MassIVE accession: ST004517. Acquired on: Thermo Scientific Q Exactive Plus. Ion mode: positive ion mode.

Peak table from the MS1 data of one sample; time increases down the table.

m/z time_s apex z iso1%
887.4417 742 1.0e6 2 81
626.9898 742 8.0e5 3 95
534.3446 742 8.0e5 - -
612.3144 742 7.6e5 3 94
486.3443 742 6.8e5 - -
661.0003 742 6.5e5 3 107
481.2973 742 6.4e5 - -
464.3314 742 5.7e5 2 49
631.9837 742 5.1e5 - -
383.3301 742 5.1e5 - -
508.3572 742 4.9e5 2 61
646.6588 742 4.5e5 - -
530.3702 742 4.0e5 - -
799.3893 743 1.5e6 2 75
821.4021 743 1.4e6 2 98
214.2525 743 6.7e5 - -
568.2883 743 5.2e5 - -
894.4308 743 5.0e5 2 81
872.4185 743 4.9e5 2 105
916.4447 743 4.3e5 - -
595.1433 743 3.6e6 1 30
612.1701 743 2.7e6 - -
733.3499 743 2.4e6 2 76
761.3012 743 1.9e6 1 47
777.3761 743 1.9e6 2 80
755.3632 743 1.8e6 2 88
457.3668 743 1.8e6 - -
577.1324 743 1.1e6 - -
806.3783 743 9.1e5 2 68
439.3562 743 8.3e5 - -
828.3922 743 7.4e5 2 79
850.4043 743 6.9e5 2 73
702.8240 743 6.3e5 - -
690.0890 743 6.2e5 - -
746.8495 743 5.1e5 - -
573.2823 743 4.5e5 - -
711.3370 744 2.5e6 2 78
689.3242 744 2.5e6 2 65
667.3108 744 2.5e6 2 69
647.2518 744 1.5e6 - -
324.1295 744 1.0e6 - -
923.4979 744 1.0e6 1 54
303.1691 744 9.3e5 - -
762.3521 744 9.2e5 2 90
149.0231 744 8.4e5 - -
615.3139 744 8.0e5 - -
784.3660 744 7.5e5 2 88
344.6431 744 6.9e5 - -
658.7980 744 5.4e5 - -
672.2974 744 4.6e5 - -
811.4457 745 3.0e6 1 44
645.2977 745 2.4e6 2 71
623.2847 745 1.8e6 2 63
696.3135 745 1.3e6 2 69
718.3266 745 1.2e6 2 68
740.3395 745 1.0e6 2 87
382.2428 745 8.2e5 - -
470.3830 745 8.2e5 1 34
1140.4841 745 6.9e5 - -
498.3261 745 5.3e5 1 31
286.2737 745 4.2e5 - -
635.4140 746 3.5e6 1 35
441.3719 746 3.3e6 - -
652.4405 746 2.9e6 1 41
617.4035 746 2.7e6 - -
423.3613 746 2.7e6 1 34
599.3930 746 2.2e6 1 37
639.1695 746 1.4e6 - -
365.6836 746 1.3e6 - -
1008.4052 746 1.2e6 1 48
601.2715 746 1.2e6 2 70
656.1958 746 1.2e6 - -
674.3001 746 1.1e6 2 67
1052.4312 746 9.9e5 - -
386.1968 746 9.8e5 2 37
1096.4571 746 8.5e5 - -
652.2874 746 8.4e5 2 72
621.1586 746 7.7e5 - -
744.2484 746 7.6e5 - -
455.3512 746 6.0e5 1 34
700.2230 746 4.8e5 - -
876.3266 746 1.6e6 1 50
920.3526 746 1.5e6 1 50
832.3006 746 1.4e6 1 48
964.3791 746 1.2e6 1 52
579.2586 746 1.1e6 2 53
788.2743 746 1.0e6 1 39
557.2457 746 8.9e5 - -
535.2324 746 7.7e5 - -
410.2378 746 7.6e5 - -
630.2745 746 7.2e5 2 47
258.2789 746 6.5e5 - -
608.2615 746 4.6e5 2 82
346.3311 746 4.6e5 - -
513.2193 746 4.5e5 - -
793.2289 746 4.2e5 - -
110.5215 747 2.5e6 - -
358.2946 747 1.9e6 - -
298.2737 747 7.4e5 - -
130.5214 747 4.5e5 - -
272.2944 748 1.1e6 - -
99.0135 749 2.1e6 - -
343.2627 749 1.1e6 - -
313.2368 749 1.1e6 - -
295.2263 749 8.1e5 - -
277.2159 749 7.7e5 - -
341.2584 749 5.8e5 - -
272.2581 749 4.1e5 - -
437.1927 750 2.0e6 1 27
135.0801 750 5.0e5 - -
460.2687 750 4.4e5 - -
111.9681 750 8.9e5 - -
131.9740 750 8.4e5 - -
467.3206 750 6.3e5 - -
110.5215 751 2.7e6 - -
484.3470 751 2.4e6 1 26
109.0222 751 2.3e6 - -
297.2420 751 1.5e6 - -
370.2946 751 1.5e6 1 27
315.2526 751 1.3e6 - -
279.2316 751 7.5e5 - -
101.0595 751 4.2e5 - -
396.2585 752 2.4e6 1 20
97.5142 752 2.1e6 1 11
117.9592 752 4.1e5 - -
556.4045 753 1.2e6 1 33
346.3310 754 2.9e6 1 24
286.3100 754 2.9e6 1 18
327.0075 754 2.1e6 1 11
585.2695 754 1.4e6 - -
331.0016 754 6.5e5 - -
431.3147 754 5.1e5 - -
484.3626 754 4.5e5 - -
375.2887 755 2.3e6 1 27
468.3156 755 8.8e5 1 26
258.2787 755 6.8e5 - -
390.3570 755 5.5e5 - -
255.1951 755 5.5e5 - -
488.2445 755 5.1e5 - -
464.3571 755 4.4e5 1 30
371.3260 756 8.0e5 - -
603.4175 756 4.1e5 2 74
407.3663 756 4.1e5 - -
581.4046 756 4.1e5 2 73
515.3648 757 7.0e5 2 53
559.3913 757 6.0e5 2 42
360.3101 757 3.1e6 1 23
376.2587 757 1.8e6 - -
493.3521 757 7.8e5 2 45
316.2842 757 7.6e5 - -
537.3780 757 5.7e5 2 61
396.3101 758 2.2e6 1 23
84.0808 758 1.5e6 - -
476.2761 758 8.1e5 - -
449.3260 758 7.9e5 2 49
471.3388 758 7.7e5 2 55
427.3130 758 5.8e5 2 46
286.2736 759 1.8e6 1 18
159.9689 759 1.2e6 - -
97.9686 759 8.3e5 - -
704.5139 759 4.5e5 1 50
287.8883 759 4.4e5 - -
200.9953 760 1.2e6 - -
599.3935 760 9.3e5 1 42
617.4036 760 5.9e5 1 46
749.7050 760 4.2e5 3 110
141.9584 761 2.7e6 - -
490.1697 761 2.0e6 - -
473.1433 761 1.3e6 - -
152.9947 761 7.5e5 - -
660.4880 761 5.9e5 1 32
328.9147 761 5.3e5 - -
720.6891 761 4.1e5 - -
439.3559 761 9.7e5 1 32
322.2736 761 7.8e5 - -
135.0789 762 1.4e6 - -
457.3668 762 8.6e5 - -
482.3312 762 8.2e5 1 26
109.5151 762 4.0e5 - -
599.4350 763 1.6e6 1 43
630.4410 763 1.1e6 - -
621.4170 763 8.2e5 1 33
634.3780 763 4.7e5 - -
730.5229 763 4.5e5 - -
158.9859 763 4.0e5 - -
94.0476 764 3.0e6 - -
91.0539 764 2.9e6 - -
460.2683 764 2.8e6 1 28
295.1171 764 2.5e6 1 15
165.0754 764 2.3e6 - -
244.0740 764 2.3e6 2 20
650.2738 764 2.1e6 - -
429.1169 764 2.0e6 1 28
515.1348 764 2.0e6 1 28
458.2529 764 1.8e6 - -
446.1434 764 1.6e6 1 20
94.1591 764 1.5e6 - -
264.5871 764 1.4e6 2 47
256.5819 764 1.4e6 2 28
133.0646 764 1.3e6 - -
511.3464 764 1.1e6 1 35
449.1237 764 1.0e6 - -
884.3357 764 1.0e6 - -
236.0684 764 1.0e6 - -
335.0569 764 9.7e5 - -
272.2943 764 9.2e5 - -
94.0459 764 9.1e5 - -
276.0951 764 8.4e5 - -
917.4217 764 7.9e5 2 75
257.5796 764 7.8e5 - -
446.2526 764 7.8e5 1 23
453.1663 764 7.8e5 1 26
262.5352 764 7.6e5 - -
858.3732 764 6.7e5 2 59
542.3521 764 6.5e5 - -
105.0695 764 6.3e5 - -
283.0481 764 6.3e5 - -
234.0711 764 5.9e5 - -
256.2267 764 5.7e5 - -
103.8009 764 5.7e5 - -
544.3681 764 5.5e5 - -
939.4345 764 5.4e5 2 88
129.0542 764 4.8e5 - -
245.0743 764 4.7e5 - -
118.0648 764 4.6e5 - -
444.1694 764 4.6e5 - -
533.3280 764 4.5e5 - -
277.0953 764 4.1e5 - -
145.0492 764 4.0e5 - -
297.2419 764 3.7e6 1 13
92.0367 764 2.2e6 - -
556.3678 764 8.9e5 - -
476.2762 764 7.7e5 - -
873.3971 764 5.9e5 2 110
895.4089 764 5.2e5 2 96
522.3545 764 4.9e5 - -
372.3101 765 2.7e6 1 28
829.3703 765 6.9e5 2 79
478.3286 765 6.1e5 - -
120.0253 765 6.0e5 - -
851.8852 765 5.8e5 - -
183.0801 765 4.0e5 - -
518.3227 766 3.6e6 1 27
440.2845 766 1.8e6 1 22
468.2793 766 1.3e6 - -
807.3576 766 6.3e5 2 128
422.3253 766 4.9e5 - -
286.6248 766 4.8e5 - -
814.3473 766 4.8e5 2 65
112.9665 766 4.5e5 - -
456.3158 766 4.0e5 2 64
163.9903 767 1.3e6 - -
108.5173 767 9.7e5 - -
107.5171 767 7.5e5 - -
785.3440 767 6.3e5 2 78
99.5120 768 3.3e6 - -
100.5098 768 1.2e6 - -
763.3310 768 6.3e5 2 74
741.3189 768 5.2e5 2 71
760.1847 768 4.8e5 - -
302.3048 768 3.3e6 1 21
98.0134 768 1.2e6 - -
409.3416 768 1.1e6 - -
156.9905 768 8.3e5 - -
111.5216 768 8.1e5 - -
90.5066 768 6.9e5 - -
369.1715 768 5.9e5 - -
719.3054 768 5.9e5 2 59
180.9895 768 4.3e5 - -
654.4515 768 4.2e5 2 65
286.3100 769 1.0e6 1 19
141.9831 769 9.5e5 - -
610.4256 769 5.1e5 2 59
287.8882 769 4.6e5 - -
110.5215 770 2.8e6 - -
184.9853 770 9.9e5 - -
787.1852 770 5.3e5 - -
223.9880 771 8.4e5 - -
566.3993 771 6.4e5 2 69
588.4122 771 5.1e5 2 68
804.2117 771 4.6e5 - -
542.3884 771 2.7e6 1 29
851.3958 771 1.4e6 1 46
373.2731 771 1.3e6 1 30
355.2625 771 4.7e5 - -
614.4462 772 1.5e6 1 30
522.3728 772 9.1e5 2 49
525.3618 772 5.1e5 - -
494.3231 773 2.4e6 1 32
398.3258 773 2.3e6 1 27
478.3468 773 9.3e5 2 52
500.3597 773 9.2e5 2 60
440.2758 773 7.0e5 1 20
328.9146 773 4.7e5 - -
439.3641 773 4.6e5 - -
244.2268 775 3.5e6 1 12
109.5214 775 1.0e6 - -
526.3570 775 1.0e6 1 29
456.3337 775 8.8e5 2 52
355.2836 775 8.8e5 - -
696.4148 775 8.6e5 - -
367.1575 775 6.0e5 2 46
415.3198 775 5.9e5 - -
113.0165 775 4.8e5 - -
110.5183 775 4.6e5 - -
200.9953 775 1.1e6 - -
434.3210 775 6.2e5 2 54
806.5817 775 4.0e5 1 47
227.2002 776 1.8e6 1 14
762.5550 776 4.4e5 1 40
144.9819 777 3.7e6 - -
139.9876 777 2.6e6 - -
110.5215 777 2.5e6 - -
205.0168 777 1.3e6 1 8
138.9951 777 1.3e6 - -
455.3508 777 5.9e5 - -
692.4196 777 4.5e5 - -
406.3310 777 4.3e5 - -
186.9807 777 4.1e5 - -
112.0177 778 3.5e6 - -
385.3417 778 1.6e6 - -
484.2657 778 6.9e5 - -
573.3882 778 4.2e5 2 52
330.3362 778 2.5e6 1 21
529.3623 778 5.4e5 2 70
551.3757 778 4.2e5 2 44
631.1411 779 3.2e6 1 42
520.3386 779 2.8e6 1 34
440.2761 779 2.3e6 - -
626.1853 779 2.2e6 1 33
609.1587 779 1.7e6 - -
688.4826 779 9.6e5 1 49
718.5286 779 4.8e5 1 54
374.3625 779 4.8e5 - -
328.3571 779 4.3e5 - -
807.5726 780 3.2e6 1 57
87.3982 780 2.9e6 - -
767.5806 780 2.3e6 - -
616.4047 780 2.2e6 2 100
398.3046 780 1.8e6 1 35
118.0860 780 1.6e6 - -
91.0540 780 1.5e6 - -
247.1290 780 1.4e6 2 38
607.3999 780 1.4e6 2 93
105.0696 780 1.2e6 - -
175.1478 780 1.2e6 - -
243.2104 780 1.2e6 - -
215.1792 780 1.2e6 - -
87.2851 780 1.1e6 - -
229.1946 780 1.1e6 - -
321.2568 780 1.0e6 - -
447.2179 780 9.9e5 1 34
189.1633 780 9.9e5 - -
181.1219 780 9.6e5 - -
95.0854 780 9.3e5 - -
839.5098 780 8.4e5 1 70
382.0871 780 8.0e5 - -
600.3941 780 7.9e5 1 35
195.1375 780 7.6e5 - -
275.1999 780 7.4e5 - -
109.1009 780 7.4e5 - -
121.1008 780 7.3e5 - -
203.1791 780 6.8e5 - -
201.1632 780 6.7e5 - -
89.3182 780 6.6e5 - -
161.1321 780 6.4e5 - -
135.1164 780 6.4e5 - -
149.1322 780 6.3e5 - -
81.0701 780 6.0e5 - -
107.0851 780 6.0e5 - -
247.1690 780 6.0e5 - -
118.0648 780 5.5e5 - -
507.3494 780 5.5e5 2 63
133.1007 780 5.1e5 - -
221.1534 780 4.7e5 - -
355.2836 781 3.1e6 1 29
263.2365 781 1.2e6 - -
540.3725 781 9.4e5 1 32
679.4590 781 7.6e5 1 36
485.3364 781 6.5e5 2 38
614.4087 781 6.5e5 1 34
337.2732 781 5.5e5 - -
591.3701 781 4.9e5 - -
401.3407 782 2.7e6 1 28
829.6530 782 1.9e6 - -
383.3301 782 1.6e6 - -
416.3545 782 1.4e6 - -
657.4770 782 1.1e6 1 47
569.3883 782 9.5e5 1 32
367.1578 782 5.7e5 - -
463.3238 782 4.8e5 2 58
441.3104 782 4.0e5 - -
526.3209 782 1.0e6 - -
462.3418 783 1.2e6 - -
314.3049 783 9.6e5 1 24
639.4464 783 4.7e5 2 60
498.3262 784 2.5e6 1 29
277.2159 784 1.2e6 - -
437.3406 784 5.9e5 1 34
356.3517 785 1.5e6 1 23
